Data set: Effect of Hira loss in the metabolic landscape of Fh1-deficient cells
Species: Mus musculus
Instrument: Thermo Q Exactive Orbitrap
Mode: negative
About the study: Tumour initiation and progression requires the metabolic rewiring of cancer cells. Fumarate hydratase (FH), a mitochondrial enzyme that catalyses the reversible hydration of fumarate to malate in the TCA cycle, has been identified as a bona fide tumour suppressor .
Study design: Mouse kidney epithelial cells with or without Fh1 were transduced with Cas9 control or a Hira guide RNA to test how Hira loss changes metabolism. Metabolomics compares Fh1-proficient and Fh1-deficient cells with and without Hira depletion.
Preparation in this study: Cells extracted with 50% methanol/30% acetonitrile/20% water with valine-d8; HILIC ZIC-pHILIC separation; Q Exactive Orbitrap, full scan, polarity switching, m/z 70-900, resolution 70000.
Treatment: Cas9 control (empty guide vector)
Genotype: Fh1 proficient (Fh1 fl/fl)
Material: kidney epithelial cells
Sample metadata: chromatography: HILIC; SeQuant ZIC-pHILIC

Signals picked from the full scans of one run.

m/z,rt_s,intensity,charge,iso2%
826.561,83,2.2e5,1,-
357.150,83,2.2e5,-,-
735.532,83,1.8e5,-,-
90.954,83,1.7e5,-,-
834.586,83,1.7e5,1,-
236.106,83,1.7e5,-,-
671.469,83,1.7e5,1,-
402.136,83,1.4e5,-,-
716.524,83,1.4e5,-,-
374.141,83,1.4e5,-,-
645.452,83,1.3e5,-,-
880.609,83,1.2e5,-,-
377.202,83,1.2e5,-,-
481.259,83,1.2e5,-,-
788.513,83,1.2e5,-,-
94.068,83,1.2e5,-,-
850.561,83,9.8e4,-,-
180.841,83,9.7e4,-,-
291.161,83,9.0e4,-,-
225.186,83,9.0e4,-,-
247.171,83,8.9e4,-,-
365.140,84,9.4e5,1,-
778.562,84,7.0e5,1,18
431.222,84,6.4e5,-,-
621.306,84,5.5e5,1,15
309.172,84,4.7e5,-,-
522.285,84,4.5e5,1,-
599.323,84,4.0e5,1,-
872.603,84,3.2e5,1,-
524.301,84,2.5e5,-,-
417.360,84,2.2e5,-,-
619.291,84,1.9e5,-,-
295.135,84,1.8e5,-,-
327.146,84,1.7e5,-,-
244.138,84,1.6e5,-,-
801.578,84,1.5e5,-,-
895.592,84,1.4e5,-,-
195.139,84,1.2e5,-,-
827.597,84,1.2e5,-,-
213.187,84,1.2e5,-,-
698.514,84,1.1e5,-,-
492.348,84,9.2e4,-,-
235.122,84,9.1e4,-,-
269.140,86,9.8e5,1,-
597.306,86,8.9e5,1,-
239.060,86,3.4e5,-,-
421.242,86,2.7e5,-,-
221.155,86,2.1e5,-,-
528.275,86,1.6e5,-,-
207.139,86,1.4e5,-,-
98.813,86,1.4e5,-,-
298.073,86,1.2e5,-,-
313.239,86,1.0e5,-,-
361.297,86,8.7e4,-,-
213.150,86,8.7e4,-,-
343.171,87,8.2e5,1,-
253.145,87,7.4e5,1,-
315.291,87,5.3e5,1,-
341.307,87,4.5e5,1,-
389.328,87,3.8e5,1,-
211.134,87,3.4e5,-,-
805.581,87,2.8e5,-,-
411.240,87,2.1e5,-,-
433.218,87,2.0e5,-,-
135.067,87,2.0e5,-,-
362.173,87,1.9e5,-,-
329.234,87,1.8e5,-,-
831.597,87,1.6e5,-,-
215.039,87,1.4e5,-,-
372.161,87,1.3e5,-,-
209.155,87,1.3e5,-,-
795.554,87,1.2e5,-,-
420.245,87,1.2e5,-,-
736.533,87,1.2e5,-,-
409.224,87,1.2e5,-,-
494.254,87,1.1e5,-,-
299.027,87,1.1e5,-,-
595.291,87,9.4e4,-,-
673.482,87,9.0e4,-,-
429.081,88,8.7e5,1,-
393.230,88,8.6e5,1,-
458.241,88,6.0e5,1,-
500.280,88,3.4e5,-,-
480.311,88,3.0e5,-,-
498.291,88,2.4e5,-,-
209.095,88,1.9e5,-,-
569.275,88,1.4e5,-,-
571.291,88,1.2e5,-,-
526.296,88,8.3e4,-,-
205.160,89,8.0e5,1,-
464.316,89,3.5e5,1,-
524.280,89,2.2e5,-,-
249.033,89,1.9e5,-,-
462.300,89,1.9e5,-,-
300.088,89,1.7e5,-,-
176.844,89,1.4e5,-,-
432.225,89,1.3e5,-,-
178.844,89,1.3e5,-,-
132.868,89,1.3e5,-,-
359.166,89,1.0e5,-,-
247.138,89,1.0e5,-,-
224.057,89,9.3e4,-,-
330.172,89,8.5e4,-,-
556.327,90,1.1e6,1,-
582.343,90,6.6e5,1,-
584.359,90,5.3e5,1,-
436.284,90,4.7e5,1,-
478.295,90,3.2e5,-,-
325.157,90,2.1e5,-,-
343.323,90,1.7e5,-,-
262.145,90,1.6e5,-,-
542.348,90,1.6e5,-,-
452.279,90,1.5e5,-,-
435.253,90,1.1e5,-,-
409.237,90,1.1e5,-,-
833.613,90,9.7e4,-,-
173.119,90,9.3e4,-,-
381.204,91,1.1e6,1,-
328.156,91,3.2e5,1,-
554.311,91,2.0e5,-,-
167.038,91,2.0e5,-,-
448.308,91,2.0e5,-,-
438.301,91,1.7e5,-,-
261.114,91,1.6e5,-,-
249.081,91,1.4e5,-,-
166.041,91,1.3e5,-,-
402.178,91,1.1e5,-,-
249.023,91,1.0e5,-,-
243.172,93,6.5e5,-,-
194.119,93,2.2e5,-,-
275.093,93,1.8e5,-,-
248.990,93,1.7e5,-,-
280.120,93,9.9e4,-,-
375.160,93,9.4e4,-,-
153.092,93,8.3e4,-,-
171.103,94,1.1e6,-,-
333.078,94,9.1e5,-,-
269.104,94,8.6e5,-,-
239.093,94,7.2e5,-,-
386.183,94,3.3e5,-,-
201.023,94,2.0e5,-,-
317.140,94,2.0e5,-,-
344.151,94,1.9e5,-,-
201.114,94,1.7e5,-,-
381.136,94,1.5e5,-,-
213.114,94,1.4e5,-,-
301.130,94,1.3e5,-,-
152.072,94,1.2e5,-,-
385.151,94,1.0e5,-,-
205.051,94,1.0e5,-,-
213.077,95,1.1e6,-,-
182.046,95,9.6e5,-,-
243.088,95,9.5e5,-,-
241.072,95,9.1e5,-,-
160.044,95,7.6e5,-,-
211.062,95,7.4e5,-,-
227.093,95,7.1e5,-,-
171.067,95,6.9e5,-,-
170.082,95,6.5e5,-,-
192.067,95,6.3e5,-,-
226.109,95,5.8e5,-,-
215.093,95,5.3e5,-,-
225.077,95,5.2e5,-,-
224.093,95,4.7e5,-,-
181.062,95,4.7e5,-,-
214.072,95,4.3e5,-,-
199.098,95,4.1e5,-,-
254.104,95,3.9e5,-,-
257.104,95,3.3e5,-,-
158.083,95,3.2e5,-,-
211.098,95,3.1e5,-,-
210.077,95,3.1e5,-,-
283.119,95,3.0e5,-,-
271.120,95,3.0e5,-,-
255.088,95,2.6e5,-,-
203.093,95,2.6e5,-,-
187.098,95,2.5e5,-,-
241.145,95,2.2e5,-,-
197.083,95,2.2e5,-,-
241.109,95,2.1e5,-,-
229.109,95,2.0e5,-,-
131.072,95,1.9e5,-,-
243.124,95,1.8e5,-,-
182.010,95,1.8e5,-,-
138.056,95,1.8e5,-,-
196.098,95,1.7e5,-,-
198.077,95,1.7e5,-,-
285.099,95,1.6e5,-,-
259.119,95,1.5e5,-,-
325.166,95,1.5e5,-,-
217.108,95,1.5e5,-,-
238.073,95,1.4e5,-,-
186.077,95,1.3e5,-,-
227.129,95,1.3e5,-,-
196.062,95,1.3e5,-,-
141.056,95,1.2e5,-,-
222.078,95,1.2e5,-,-
410.113,95,1.1e5,-,-
201.077,96,1.0e6,-,-
311.114,96,1.0e6,-,-
